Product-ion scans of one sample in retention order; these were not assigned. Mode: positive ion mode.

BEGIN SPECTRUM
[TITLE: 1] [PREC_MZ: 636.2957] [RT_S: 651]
MZ;RelativeIntensity
228.0841;47
246.0892;17
272.0367;18
290.0413;36
308.0496;16
311.2621;22
321.2363;17
326.0617;16
413.2004;19
431.2190;100
432.2180;21
516.2731;22
600.2914;23
636.3041;38
END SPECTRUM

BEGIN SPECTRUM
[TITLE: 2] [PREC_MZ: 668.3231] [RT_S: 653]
MZ;RelativeIntensity
170.0825;17
188.0908;39
206.0989;15
220.0390;15
294.0727;20
321.2402;37
335.2202;19
347.2560;49
365.2671;100
366.2703;26
566.2852;33
584.2961;68
585.3013;28
632.3232;19
END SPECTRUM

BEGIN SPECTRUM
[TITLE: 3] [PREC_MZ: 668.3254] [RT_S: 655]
MZ;RelativeIntensity
122.0591;22
140.0712;30
152.0693;23
188.0912;92
206.1014;29
220.0316;22
291.2329;31
321.2405;57
347.2171;100
347.2569;83
365.2676;96
566.2878;36
584.2921;45
585.2897;27
END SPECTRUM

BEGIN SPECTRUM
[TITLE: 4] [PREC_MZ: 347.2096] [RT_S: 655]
MZ;RelativeIntensity
96.9992;50
105.0725;49
146.0858;44
151.1170;48
158.9972;47
159.0453;58
188.0832;43
203.0203;47
254.1105;48
255.1292;40
292.1287;40
319.2274;100
330.2646;42
345.1492;40
END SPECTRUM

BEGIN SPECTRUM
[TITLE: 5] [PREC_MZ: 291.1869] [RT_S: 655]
MZ;RelativeIntensity
121.0680;2
149.0938;2
203.1086;2
213.0475;2
233.1514;11
234.1580;3
249.1841;100
250.1862;11
251.1882;3
END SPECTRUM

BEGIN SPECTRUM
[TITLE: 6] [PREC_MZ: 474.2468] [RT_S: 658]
MZ;RelativeIntensity
119.0841;4
120.9667;5
133.1033;3
135.1154;5
161.1337;12
176.9961;4
195.0017;11
311.2544;40
312.2621;9
351.2483;13
413.2082;9
414.2076;5
431.2148;100
432.2186;27
END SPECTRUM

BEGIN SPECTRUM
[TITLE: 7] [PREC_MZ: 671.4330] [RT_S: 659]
MZ;RelativeIntensity
152.0677;8
253.1077;9
267.1147;9
339.2531;10
347.2188;100
348.2152;9
349.2412;8
355.1510;9
359.1467;9
361.2383;8
365.2626;14
408.3023;10
496.2404;8
566.2831;9
END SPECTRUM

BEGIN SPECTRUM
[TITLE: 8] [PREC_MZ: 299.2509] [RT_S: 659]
MZ;RelativeIntensity
95.0518;66
105.0735;43
109.1021;100
111.0829;45
121.0990;74
142.0756;47
156.0214;44
171.0137;45
172.1254;44
211.8645;46
221.1954;55
221.2308;57
266.2059;43
295.1408;49
END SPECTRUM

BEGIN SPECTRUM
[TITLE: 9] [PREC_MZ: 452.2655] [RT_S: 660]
MZ;RelativeIntensity
121.1019;3
155.0117;4
173.0204;2
216.0603;2
219.2077;3
237.2205;3
280.2628;16
281.2646;3
311.2577;100
312.2607;24
END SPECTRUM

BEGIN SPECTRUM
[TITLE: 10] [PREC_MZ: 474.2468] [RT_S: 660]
MZ;RelativeIntensity
120.9671;3
135.1164;2
176.9897;5
195.0011;19
311.2575;53
312.2602;8
351.2473;3
413.2072;16
414.2025;2
431.2162;100
432.2202;30
END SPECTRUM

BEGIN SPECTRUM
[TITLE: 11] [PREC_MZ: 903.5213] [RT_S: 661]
MZ;RelativeIntensity
237.2177;5
280.2579;5
311.2555;100
312.2624;17
313.2629;5
391.2286;12
431.2111;6
434.2638;20
452.2772;82
453.2783;21
454.2842;5
475.2647;5
496.2417;14
587.5541;10
END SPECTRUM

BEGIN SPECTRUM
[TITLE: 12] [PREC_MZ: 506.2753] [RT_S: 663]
MZ;RelativeIntensity
165.1284;21
173.0185;18
235.1672;10
265.1768;19
291.2312;100
292.2323;23
334.2775;19
335.2705;10
347.2588;50
348.2619;9
365.2682;39
366.2750;12
445.2409;16
463.2577;10
END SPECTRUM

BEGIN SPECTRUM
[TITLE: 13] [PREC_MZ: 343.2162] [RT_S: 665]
MZ;RelativeIntensity
139.1114;21
147.0859;27
157.0329;23
158.0999;25
176.9861;33
191.1514;24
191.1782;23
229.0059;24
229.0952;23
229.1371;22
271.2118;26
291.2621;27
299.1671;24
341.2131;100
END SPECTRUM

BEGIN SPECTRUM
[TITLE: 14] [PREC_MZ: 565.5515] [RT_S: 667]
MZ;RelativeIntensity
123.0413;5
281.2650;4
281.2937;11
282.2784;100
283.2826;19
299.3058;14
300.3031;6
305.2381;6
309.3245;20
310.3098;94
311.3128;27
321.2426;7
327.3322;13
328.3408;4
END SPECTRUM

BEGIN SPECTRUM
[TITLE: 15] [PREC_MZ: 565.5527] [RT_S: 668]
MZ;RelativeIntensity
120.0811;4
217.1411;4
281.2937;17
282.2784;95
283.2563;5
283.2837;21
284.2640;7
299.3062;24
309.3259;14
310.3090;100
311.2684;5
311.3123;27
327.3375;15
565.5557;5
END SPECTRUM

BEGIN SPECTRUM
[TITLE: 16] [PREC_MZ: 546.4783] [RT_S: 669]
MZ;RelativeIntensity
120.0923;9
153.9879;9
163.1471;19
191.1794;10
193.0094;11
197.0733;9
229.0571;9
259.1263;9
309.1837;9
353.2213;9
494.0245;9
528.4751;29
529.4819;13
546.4819;100
END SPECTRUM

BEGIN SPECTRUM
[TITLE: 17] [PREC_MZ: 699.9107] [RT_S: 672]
MZ;RelativeIntensity
184.1732;18
205.1190;35
212.1643;97
213.1659;31
242.1547;13
341.2072;100
342.2084;28
426.2987;18
454.2860;60
455.2951;18
567.3781;48
568.3875;16
610.3569;17
697.3412;17
END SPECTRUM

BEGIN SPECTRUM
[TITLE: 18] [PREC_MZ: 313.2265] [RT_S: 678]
MZ;RelativeIntensity
95.0880;50
101.0389;46
115.0777;39
121.0955;37
131.0849;40
149.1306;47
157.1221;100
164.0529;38
171.1175;56
191.1611;43
197.1311;46
199.1399;40
205.9990;39
279.2339;74
END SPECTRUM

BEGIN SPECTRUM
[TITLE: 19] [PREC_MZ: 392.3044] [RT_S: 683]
MZ;RelativeIntensity
119.0843;11
125.0578;11
133.0304;11
135.1194;12
149.0232;13
198.0796;12
210.1842;11
236.1742;12
250.1788;41
264.1889;100
265.1963;11
350.2139;15
390.2520;13
390.2964;46
END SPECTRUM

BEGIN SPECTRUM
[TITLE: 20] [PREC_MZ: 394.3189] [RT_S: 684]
MZ;RelativeIntensity
115.1251;5
118.0679;5
135.0794;6
149.0249;7
167.0853;5
186.1121;5
236.1609;18
250.1774;14
251.1779;7
264.1960;11
291.1697;9
320.2347;6
374.2341;5
392.3115;100
END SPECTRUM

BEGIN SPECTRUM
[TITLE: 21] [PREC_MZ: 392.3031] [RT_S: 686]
MZ;RelativeIntensity
95.0885;22
149.0254;21
164.0741;19
180.1821;17
224.1112;19
236.1605;50
241.1986;18
250.1784;100
251.1745;19
255.1565;21
258.0748;23
345.3262;20
373.0765;17
390.2991;63
END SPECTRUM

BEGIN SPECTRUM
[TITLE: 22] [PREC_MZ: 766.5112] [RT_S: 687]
MZ;RelativeIntensity
133.0856;65
147.0784;13
175.0991;13
177.1089;36
209.1142;15
247.2051;50
248.2107;13
291.2294;100
292.2351;20
392.3063;38
393.3137;28
394.3219;20
749.4990;21
766.5223;51
END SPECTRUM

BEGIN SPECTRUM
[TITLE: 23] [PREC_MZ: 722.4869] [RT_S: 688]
MZ;RelativeIntensity
133.0865;52
147.0775;13
165.0883;14
247.2057;100
248.2086;11
265.1610;13
291.2315;57
292.2354;18
335.2580;14
392.3099;26
426.2711;24
705.4760;34
706.4783;11
713.4083;19
END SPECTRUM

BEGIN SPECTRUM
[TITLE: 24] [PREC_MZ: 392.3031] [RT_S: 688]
MZ;RelativeIntensity
107.0883;13
123.1131;11
140.0458;17
167.1116;10
167.1431;17
179.1131;12
226.0629;9
236.1650;26
249.1465;13
250.1679;10
289.1516;10
375.2856;13
377.3417;10
390.2936;100
END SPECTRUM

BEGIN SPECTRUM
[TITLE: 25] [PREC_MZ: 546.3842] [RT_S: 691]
MZ;RelativeIntensity
121.0651;68
133.0851;38
149.0922;13
165.0930;33
177.1122;19
209.1154;19
210.1203;11
247.2056;100
248.2115;14
291.2312;73
292.2314;18
392.3157;23
403.2321;23
529.3739;20
END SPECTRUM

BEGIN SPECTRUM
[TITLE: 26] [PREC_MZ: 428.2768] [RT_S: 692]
MZ;RelativeIntensity
236.1604;3
250.1773;7
264.1923;8
265.1931;3
298.1616;6
351.0520;3
364.2231;3
374.3050;9
390.2976;7
392.3109;100
393.3157;19
394.3116;4
426.2706;12
428.2798;6
END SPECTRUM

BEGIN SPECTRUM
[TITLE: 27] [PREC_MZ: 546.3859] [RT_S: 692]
MZ;RelativeIntensity
121.0647;35
133.0857;59
135.0802;18
165.0871;25
209.1171;42
247.2053;100
248.2085;27
289.1767;16
291.2314;67
292.2346;14
359.2021;29
392.3081;16
403.2257;37
529.3712;22
END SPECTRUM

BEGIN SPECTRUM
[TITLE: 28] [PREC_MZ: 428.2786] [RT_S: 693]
MZ;RelativeIntensity
124.0872;4
129.0567;3
151.1078;6
236.1660;6
250.1769;22
264.1957;12
298.1637;4
374.2982;6
381.2885;5
391.2957;6
392.3139;100
393.3134;26
426.2652;7
428.2746;8
END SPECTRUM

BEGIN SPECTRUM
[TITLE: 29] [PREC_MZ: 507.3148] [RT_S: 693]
MZ;RelativeIntensity
111.0403;13
148.0731;6
155.0728;6
188.0643;6
232.0918;13
243.1180;7
253.2644;25
254.2494;84
255.2512;8
271.2716;21
281.2928;11
282.2790;100
299.3007;18
421.2193;23
END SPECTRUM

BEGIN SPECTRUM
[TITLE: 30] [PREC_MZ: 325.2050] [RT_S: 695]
MZ;RelativeIntensity
134.0679;67
137.1319;100
147.1174;61
157.1307;55
173.0310;60
177.0882;56
179.1030;64
200.1369;51
218.7444;54
241.1704;57
281.1387;57
310.1603;55
323.1497;75
323.1924;66
END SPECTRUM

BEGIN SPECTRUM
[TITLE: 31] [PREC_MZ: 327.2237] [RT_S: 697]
MZ;RelativeIntensity
111.0810;9
120.9267;7
171.0801;7
185.0931;7
186.1262;7
187.1123;32
191.1852;9
213.1286;25
226.1809;11
227.1443;9
264.2799;7
267.1666;12
325.1638;9
325.2166;100
END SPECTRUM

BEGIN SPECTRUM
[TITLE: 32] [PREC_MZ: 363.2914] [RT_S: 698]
MZ;RelativeIntensity
152.1403;11
153.1271;7
166.1558;13
179.1128;7
192.1381;14
193.1418;11
205.1595;6
220.1666;19
221.1577;14
234.1843;100
235.1832;17
251.2105;33
346.2733;9
361.2287;7
END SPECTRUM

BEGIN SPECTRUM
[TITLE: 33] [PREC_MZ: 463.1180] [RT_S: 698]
MZ;RelativeIntensity
167.0529;9
207.0298;15
211.0290;11
223.0629;51
224.0614;11
225.0428;74
226.0421;12
227.0274;15
281.0487;21
283.0294;11
285.0093;21
299.0611;100
300.0642;31
301.0595;22
END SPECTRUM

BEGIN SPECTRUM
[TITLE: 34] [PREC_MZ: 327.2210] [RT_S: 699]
MZ;RelativeIntensity
142.1222;3
148.0168;4
151.1108;3
170.0605;3
187.1116;9
190.0354;3
213.1222;3
271.1311;3
282.1628;4
283.2882;3
284.1232;3
291.1828;3
292.2153;3
325.2122;100
END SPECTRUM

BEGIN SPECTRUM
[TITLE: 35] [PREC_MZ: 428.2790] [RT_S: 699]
MZ;RelativeIntensity
111.0812;3
125.0979;6
143.0743;4
181.0849;4
250.1763;19
264.1924;5
298.1642;12
382.2315;7
385.1800;3
390.2968;10
391.2816;5
392.3137;100
393.3150;24
426.2726;14
END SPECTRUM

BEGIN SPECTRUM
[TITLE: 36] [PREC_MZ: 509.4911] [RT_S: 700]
MZ;RelativeIntensity
253.2608;9
254.2470;100
255.2516;17
256.2485;3
271.2749;11
272.2783;3
281.2950;12
282.2780;98
283.2805;22
299.3057;8
300.3083;3
310.3068;4
376.3156;3
507.3266;2
END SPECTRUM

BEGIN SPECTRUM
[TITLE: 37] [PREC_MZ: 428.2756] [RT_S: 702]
MZ;RelativeIntensity
147.1130;8
236.1617;19
250.1780;6
298.1622;19
299.1637;9
323.1964;7
374.3011;8
390.2939;42
391.2975;10
392.3116;100
393.3148;22
394.3122;9
426.2712;37
428.2736;40
END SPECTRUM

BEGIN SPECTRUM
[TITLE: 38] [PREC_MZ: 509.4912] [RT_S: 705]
MZ;RelativeIntensity
225.2311;3
226.2171;4
253.2658;14
254.2466;100
255.2495;19
271.2730;12
281.2927;12
282.2785;86
283.2828;20
284.2848;6
299.3061;10
300.3043;3
310.3029;3
390.2980;4
END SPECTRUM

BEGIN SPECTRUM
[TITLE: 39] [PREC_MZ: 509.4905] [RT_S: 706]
MZ;RelativeIntensity
225.2363;3
226.2157;7
253.2650;16
254.2466;79
255.2521;13
271.2728;13
272.2738;5
281.2954;23
282.2786;100
283.2803;16
299.3044;12
310.3116;4
END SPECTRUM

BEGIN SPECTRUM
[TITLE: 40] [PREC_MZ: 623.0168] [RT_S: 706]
MZ;RelativeIntensity
269.9347;6
287.9460;7
331.9560;5
351.9589;9
393.9726;16
413.9781;15
415.9708;11
455.9927;13
475.9926;23
477.9858;26
540.0049;100
541.0077;15
558.0128;26
559.0248;6
END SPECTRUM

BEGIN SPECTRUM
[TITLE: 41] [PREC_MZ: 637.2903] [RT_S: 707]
MZ;RelativeIntensity
147.1157;14
163.0127;3
239.0469;3
337.0235;36
338.0304;3
393.0861;38
394.0910;6
469.1172;9
525.1788;44
526.1811;11
581.2426;100
582.2463;32
583.2523;4
635.4875;4
END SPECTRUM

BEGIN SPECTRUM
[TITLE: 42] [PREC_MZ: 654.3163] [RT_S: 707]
MZ;RelativeIntensity
239.0459;2
295.1072;2
337.0207;11
393.0895;15
394.0894;3
469.1155;3
525.1801;25
526.1841;8
581.2429;100
582.2476;28
583.2475;6
637.3041;60
638.3080;20
639.3123;3
END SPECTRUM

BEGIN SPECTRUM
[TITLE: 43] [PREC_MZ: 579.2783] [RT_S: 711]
MZ;RelativeIntensity
189.0158;27
193.1203;10
282.2803;23
296.3060;13
299.2984;10
301.1407;100
302.1487;22
303.0639;11
310.3102;22
324.3032;11
392.3076;19
576.4099;24
577.3029;11
577.4003;16
END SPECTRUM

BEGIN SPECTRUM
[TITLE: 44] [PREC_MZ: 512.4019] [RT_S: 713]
MZ;RelativeIntensity
177.1143;5
226.2138;4
253.2615;7
254.2463;84
255.2499;28
271.2745;9
272.2771;4
276.1649;5
281.2911;10
282.2782;100
283.2813;36
284.2910;4
310.3094;6
311.3142;4
END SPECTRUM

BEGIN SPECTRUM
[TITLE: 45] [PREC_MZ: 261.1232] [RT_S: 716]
MZ;RelativeIntensity
95.0833;61
112.0862;60
118.0821;65
122.0858;74
126.0570;77
148.0868;63
181.1326;85
184.0585;73
190.0762;100
196.0727;81
END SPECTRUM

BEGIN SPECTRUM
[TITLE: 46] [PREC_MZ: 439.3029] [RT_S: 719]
MZ;RelativeIntensity
119.0498;5
131.0058;4
178.1237;7
237.1055;7
250.1761;100
251.1810;19
278.2097;4
312.1804;10
376.3153;83
377.2777;4
377.3230;20
393.2305;4
396.2465;5
403.2605;6
END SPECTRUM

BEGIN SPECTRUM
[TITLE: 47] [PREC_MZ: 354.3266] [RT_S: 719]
MZ;RelativeIntensity
95.0851;100
97.0650;61
103.1235;68
107.0875;75
108.0790;71
125.0981;61
135.1136;61
149.1341;55
175.1407;83
194.0899;59
198.0433;55
211.1696;57
308.1580;76
335.2894;80
END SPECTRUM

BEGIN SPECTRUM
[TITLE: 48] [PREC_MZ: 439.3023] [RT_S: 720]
MZ;RelativeIntensity
107.0858;9
133.0860;9
178.1171;5
192.1338;9
221.1728;8
236.1589;18
239.1590;5
250.1767;69
251.1801;16
280.1896;17
281.1941;6
376.3159;100
377.3238;31
403.2565;5
END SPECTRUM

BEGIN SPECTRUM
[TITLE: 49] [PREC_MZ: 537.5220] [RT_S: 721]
MZ;RelativeIntensity
223.0628;3
225.0451;2
254.2488;4
281.2945;12
282.2785;100
283.2810;21
285.0031;3
286.0109;3
299.0600;5
299.3045;13
300.3068;4
310.3115;4
355.0698;6
356.0674;3
END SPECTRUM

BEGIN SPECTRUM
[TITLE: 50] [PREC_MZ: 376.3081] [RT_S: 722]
MZ;RelativeIntensity
109.1074;13
137.1418;15
150.1245;12
166.0891;15
207.2136;16
209.0793;15
211.1304;13
219.1438;13
226.1758;13
243.1265;14
255.2261;16
289.1436;13
305.2779;20
374.3058;100
END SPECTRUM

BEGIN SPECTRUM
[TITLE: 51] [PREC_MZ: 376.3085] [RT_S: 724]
MZ;RelativeIntensity
123.0805;6
127.1087;5
133.1026;6
161.1315;5
171.0471;6
213.1318;5
219.1783;7
248.0108;6
265.0989;5
281.9991;5
286.0129;5
297.0439;6
358.3029;11
374.2994;100
END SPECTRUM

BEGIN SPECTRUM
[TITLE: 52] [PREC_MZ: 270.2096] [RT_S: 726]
MZ;RelativeIntensity
118.0890;6
122.0944;6
127.0894;6
140.1064;19
150.0936;6
167.1165;14
168.1016;49
169.0912;11
207.1486;36
208.1614;6
225.1248;5
225.1586;100
226.1440;20
227.1486;8
END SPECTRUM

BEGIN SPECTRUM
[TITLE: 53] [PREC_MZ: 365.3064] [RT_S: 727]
MZ;RelativeIntensity
108.0789;4
154.1635;5
180.1403;6
208.1696;7
210.1834;5
222.1848;11
251.1188;4
320.2940;100
321.2978;12
322.2959;5
346.2958;13
348.2889;62
349.2910;18
363.2514;4
END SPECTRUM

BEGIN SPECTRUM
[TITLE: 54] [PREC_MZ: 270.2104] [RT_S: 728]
MZ;RelativeIntensity
95.0895;4
98.0609;10
126.0930;7
140.1067;16
141.1077;4
150.0912;6
167.1172;17
168.1013;34
169.1019;9
179.1163;9
207.1497;23
225.1594;100
226.1022;4
226.1525;15
END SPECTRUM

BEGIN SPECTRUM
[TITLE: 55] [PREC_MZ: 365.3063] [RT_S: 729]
MZ;RelativeIntensity
107.0875;8
121.1025;7
179.1376;9
192.1343;11
194.1600;7
208.1716;11
263.0863;8
307.1790;7
320.2945;100
321.2925;13
348.2914;73
349.2917;12
363.3169;9
365.3103;7
END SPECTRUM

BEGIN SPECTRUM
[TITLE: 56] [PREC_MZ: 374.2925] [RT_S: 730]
MZ;RelativeIntensity
137.0950;82
179.1043;63
216.1229;64
228.9994;100
287.2351;60
301.0473;56
356.2599;61
372.2787;90
END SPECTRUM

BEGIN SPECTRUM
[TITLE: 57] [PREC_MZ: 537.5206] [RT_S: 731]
MZ;RelativeIntensity
254.2472;5
281.2945;17
282.2784;100
283.2812;17
284.2834;2
299.3052;15
300.3071;4
310.3102;3
END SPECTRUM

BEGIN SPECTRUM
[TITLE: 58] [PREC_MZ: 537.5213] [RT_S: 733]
MZ;RelativeIntensity
254.2474;4
281.2945;14
282.2781;100
283.2813;20
299.3056;14
300.3078;3
310.3102;4
END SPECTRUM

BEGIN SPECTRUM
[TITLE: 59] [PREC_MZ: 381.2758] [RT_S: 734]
MZ;RelativeIntensity
180.1035;11
206.1142;16
225.1606;15
234.1165;31
236.1301;20
263.1404;13
265.1540;14
279.1690;40
291.1706;83
293.1823;12
336.2267;100
336.3294;35
337.2309;27
364.3233;25
END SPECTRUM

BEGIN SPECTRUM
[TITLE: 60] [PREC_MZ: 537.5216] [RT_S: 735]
MZ;RelativeIntensity
254.2461;4
281.2947;14
282.2784;100
283.2816;18
299.3054;14
300.3071;3
310.3115;3
END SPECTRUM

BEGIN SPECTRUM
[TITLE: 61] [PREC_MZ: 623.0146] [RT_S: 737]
MZ;RelativeIntensity
274.9319;5
291.9441;6
331.9499;9
333.2835;5
351.9621;8
393.9677;17
395.9647;5
413.9715;6
415.9742;15
455.9828;19
475.9946;17
477.9922;35
540.0059;100
558.0150;21
END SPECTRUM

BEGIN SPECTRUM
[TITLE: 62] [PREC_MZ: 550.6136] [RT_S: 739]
MZ;RelativeIntensity
96.9950;24
205.0863;22
211.0920;21
219.1357;22
285.0029;25
293.0928;30
296.2984;29
298.3447;51
299.0563;26
299.3459;25
328.2773;19
355.0788;25
376.3189;100
548.3954;20
END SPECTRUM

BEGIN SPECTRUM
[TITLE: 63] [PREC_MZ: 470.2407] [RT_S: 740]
MZ;RelativeIntensity
107.0854;5
125.0955;5
137.1071;5
140.1071;4
164.1179;4
221.1166;6
229.2493;4
331.1464;4
353.2612;5
356.1662;4
376.3200;100
377.3191;21
415.3207;4
467.2308;5
END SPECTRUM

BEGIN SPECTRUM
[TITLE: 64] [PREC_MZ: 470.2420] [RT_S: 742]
MZ;RelativeIntensity
121.0653;6
129.1048;7
171.0288;5
175.1460;5
197.1098;5
226.1504;5
237.1126;7
301.1508;8
376.3180;100
377.3216;30
409.2759;9
411.2598;6
412.2864;14
468.1715;8
END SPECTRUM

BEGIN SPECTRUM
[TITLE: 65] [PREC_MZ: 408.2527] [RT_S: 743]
MZ;RelativeIntensity
107.0629;30
125.0931;36
133.0910;39
137.1095;29
165.0240;28
171.0184;52
173.0142;35
181.1042;28
240.0992;32
293.1788;58
349.1737;31
360.2474;27
364.2155;100
394.1950;35
END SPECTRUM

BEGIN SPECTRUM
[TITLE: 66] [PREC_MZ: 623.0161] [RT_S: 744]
MZ;RelativeIntensity
287.9444;12
329.9573;9
331.9501;13
354.9390;10
393.9715;31
411.9764;10
413.9814;20
415.9721;17
455.9883;23
475.9889;31
477.9907;43
540.0073;100
541.0101;16
558.0170;28
END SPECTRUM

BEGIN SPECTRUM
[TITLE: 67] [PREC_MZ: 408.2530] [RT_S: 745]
MZ;RelativeIntensity
123.1134;52
133.0906;100
155.0160;63
171.0130;61
173.0064;82
177.0892;48
181.0456;45
194.1191;44
225.0421;46
291.1383;45
349.2406;51
364.2237;99
376.3177;83
383.2330;45
END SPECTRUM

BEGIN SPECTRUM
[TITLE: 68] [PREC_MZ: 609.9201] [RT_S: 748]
MZ;RelativeIntensity
117.0910;100
147.0030;71
157.1040;45
233.1729;75
285.0087;43
286.2997;33
291.2174;37
309.3255;45
313.2032;55
324.2890;39
331.1777;37
355.0703;77
373.0858;33
607.2955;46
END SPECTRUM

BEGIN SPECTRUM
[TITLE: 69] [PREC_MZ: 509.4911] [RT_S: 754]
MZ;RelativeIntensity
96.0897;6
109.1013;6
124.1223;5
186.0266;6
253.2605;12
254.2474;90
255.2499;10
271.2744;18
281.2912;16
282.2782;100
283.2762;11
299.3044;15
310.3271;7
506.3587;6
END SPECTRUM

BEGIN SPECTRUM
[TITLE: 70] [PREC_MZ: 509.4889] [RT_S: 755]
MZ;RelativeIntensity
101.0732;6
253.2627;10
254.2459;100
255.2507;16
271.2713;6
281.2977;10
282.2778;88
283.2802;18
295.1383;6
299.2994;13
300.3036;6
310.3065;9
407.2332;6
507.3326;9
END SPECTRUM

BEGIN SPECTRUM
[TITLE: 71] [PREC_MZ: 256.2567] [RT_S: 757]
MZ;RelativeIntensity
96.0835;21
125.0572;33
136.0852;22
141.1097;21
155.0681;82
163.1217;18
171.0658;20
176.0891;17
189.1330;39
191.1188;18
210.1109;53
212.1258;100
213.1324;23
225.0523;20
END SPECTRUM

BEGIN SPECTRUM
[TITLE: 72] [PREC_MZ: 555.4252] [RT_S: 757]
MZ;RelativeIntensity
136.0614;100
136.0906;6
137.0687;7
167.0590;6
204.1232;27
223.0648;10
299.0615;11
307.1582;6
335.2960;17
355.0600;8
470.3469;8
487.3753;49
488.3683;22
489.3657;6
END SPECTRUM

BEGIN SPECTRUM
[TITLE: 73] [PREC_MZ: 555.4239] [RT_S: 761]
MZ;RelativeIntensity
111.1153;4
119.0304;4
136.0614;100
204.1227;24
205.1278;7
225.0433;6
225.1894;4
317.2866;4
335.2883;11
355.0701;6
356.0652;4
487.3717;42
488.3821;15
489.3821;4
END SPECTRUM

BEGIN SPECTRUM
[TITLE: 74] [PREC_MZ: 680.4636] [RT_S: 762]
MZ;RelativeIntensity
439.2005;27
495.2666;99
496.2698;51
551.3298;100
552.3359;24
553.3453;9
591.2813;7
607.3903;92
608.3917;30
609.3936;10
663.4489;58
664.4561;16
665.4581;5
677.4528;9
END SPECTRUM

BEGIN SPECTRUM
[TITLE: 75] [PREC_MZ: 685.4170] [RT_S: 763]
MZ;RelativeIntensity
135.1180;55
237.1097;71
441.2132;45
484.3632;47
495.2646;58
496.2309;46
496.2573;52
497.2750;100
551.3334;56
552.3417;53
553.3625;57
609.4061;55
610.4201;61
682.2859;66
END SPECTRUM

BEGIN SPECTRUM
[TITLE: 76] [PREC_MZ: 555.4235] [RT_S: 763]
MZ;RelativeIntensity
109.0994;5
123.1158;6
136.0616;100
137.0631;10
148.0588;4
204.1227;21
223.0611;8
225.0396;4
299.0565;5
335.2902;10
355.0727;5
470.3523;4
487.3743;25
488.3748;9
END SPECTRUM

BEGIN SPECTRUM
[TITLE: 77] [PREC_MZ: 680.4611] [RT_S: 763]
MZ;RelativeIntensity
363.1768;5
439.2070;16
495.2645;100
496.2688;33
497.2690;5
551.3287;93
552.3292;24
553.3370;8
607.3922;74
608.3940;24
609.3988;6
663.4552;35
664.4533;24
677.4101;5
END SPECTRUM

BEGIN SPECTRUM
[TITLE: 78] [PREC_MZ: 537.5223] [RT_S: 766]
MZ;RelativeIntensity
157.1188;2
177.0921;2
188.9079;2
254.2417;7
281.2901;13
282.2791;100
283.2833;16
285.0534;2
299.3051;23
300.3130;3
310.3128;8
311.3088;3
407.2382;2
461.2669;2
END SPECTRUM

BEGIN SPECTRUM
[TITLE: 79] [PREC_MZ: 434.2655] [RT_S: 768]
MZ;RelativeIntensity
111.0814;8
115.0754;9
179.0661;7
222.1456;11
234.1135;9
255.0887;7
296.1201;7
317.1995;7
320.1530;7
353.1096;8
365.1682;6
376.3183;100
377.3240;19
415.2531;7
END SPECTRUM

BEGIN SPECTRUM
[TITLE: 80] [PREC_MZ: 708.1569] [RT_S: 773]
MZ;RelativeIntensity
223.0614;22
225.0597;12
299.0614;14
300.0689;12
301.0604;15
355.0666;17
356.0695;31
357.0669;43
358.0692;20
373.0998;15
375.0847;12
431.0853;23
432.0863;14
708.1665;100
END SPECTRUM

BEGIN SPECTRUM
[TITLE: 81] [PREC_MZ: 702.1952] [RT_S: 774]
MZ;RelativeIntensity
167.0546;15
223.0630;52
225.0432;28
285.0080;30
299.0607;61
300.0627;13
303.0189;13
355.0699;100
356.0703;32
357.0661;17
359.0270;57
360.0280;21
371.1006;21
429.0883;22
END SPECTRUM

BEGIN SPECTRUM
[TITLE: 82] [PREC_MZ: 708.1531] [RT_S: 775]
MZ;RelativeIntensity
223.0623;58
225.0561;35
285.0104;36
287.0048;47
299.0630;38
300.0598;38
301.0592;43
355.0663;34
356.0706;66
357.0688;100
358.0690;38
360.0307;34
375.0921;33
431.0851;34
END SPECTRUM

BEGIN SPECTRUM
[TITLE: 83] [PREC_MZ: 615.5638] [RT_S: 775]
MZ;RelativeIntensity
99.0838;34
150.1081;28
182.0546;39
192.1797;30
223.1003;35
225.0758;32
269.1290;41
307.1457;31
312.1426;31
413.2657;38
455.2278;28
559.5134;100
560.5153;52
613.4882;44
END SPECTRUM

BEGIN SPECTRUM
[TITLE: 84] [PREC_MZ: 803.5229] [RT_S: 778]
MZ;RelativeIntensity
301.1403;10
413.2650;100
414.2691;24
415.2706;4
END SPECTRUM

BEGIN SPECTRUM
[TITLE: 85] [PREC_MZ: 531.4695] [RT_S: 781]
MZ;RelativeIntensity
110.1038;43
145.9987;27
149.1361;32
189.0206;100
273.0646;26
301.1428;30
302.1413;28
335.8914;26
359.2193;26
403.2731;28
413.2630;86
414.2695;30
529.4047;56
529.4476;30
END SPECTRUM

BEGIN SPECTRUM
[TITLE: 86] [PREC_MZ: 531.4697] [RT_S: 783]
MZ;RelativeIntensity
171.0076;77
189.0170;100
193.0834;43
204.0576;48
209.0847;59
211.0951;35
221.2300;36
333.1935;37
375.2804;39
413.2703;65
457.3936;37
473.3248;41
473.4098;38
529.4371;75
END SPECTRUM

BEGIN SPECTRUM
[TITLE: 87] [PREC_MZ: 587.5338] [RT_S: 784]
MZ;RelativeIntensity
103.0753;51
264.0557;47
279.1903;47
283.2962;46
335.2260;50
338.2421;42
353.1873;51
393.9650;42
469.2068;50
529.4544;45
531.4843;100
585.4370;91
585.4743;59
585.5497;46
END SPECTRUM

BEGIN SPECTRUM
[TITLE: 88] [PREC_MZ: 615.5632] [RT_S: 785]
MZ;RelativeIntensity
96.0954;39
109.1006;36
115.0796;52
193.0784;36
223.0934;40
249.1111;40
367.2109;40
411.0266;38
411.2401;39
444.3397;45
551.3744;38
559.5159;100
594.9733;46
613.5582;39
END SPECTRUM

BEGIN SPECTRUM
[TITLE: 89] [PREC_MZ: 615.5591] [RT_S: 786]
MZ;RelativeIntensity
101.0743;28
123.0416;55
133.0822;26
179.0733;27
180.0785;35
231.1360;26
382.2905;26
409.1475;29
557.4518;25
559.5172;100
560.5097;84
612.3795;35
613.5263;25
613.5781;35
END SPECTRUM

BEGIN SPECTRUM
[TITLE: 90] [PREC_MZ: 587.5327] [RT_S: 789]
MZ;RelativeIntensity
121.1005;73
124.0873;36
193.0892;48
209.1124;35
249.1115;43
275.1224;41
319.3290;43
529.4468;40
531.4760;95
532.5129;40
585.3956;38
585.4506;100
585.4940;64
585.5693;71
END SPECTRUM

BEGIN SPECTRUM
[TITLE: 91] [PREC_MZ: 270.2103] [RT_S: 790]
MZ;RelativeIntensity
98.0609;9
112.0756;6
126.0890;4
140.1061;12
167.1165;15
168.1021;34
169.1019;5
207.1469;17
208.1512;5
224.1286;6
225.1204;4
225.1579;100
226.1628;17
227.1566;4
END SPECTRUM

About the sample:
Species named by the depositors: Colostethus panamansis
Mass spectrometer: maXis
Setting: dorsal skin
Medium: R2A broth
Extract: ethyl acetate
Study: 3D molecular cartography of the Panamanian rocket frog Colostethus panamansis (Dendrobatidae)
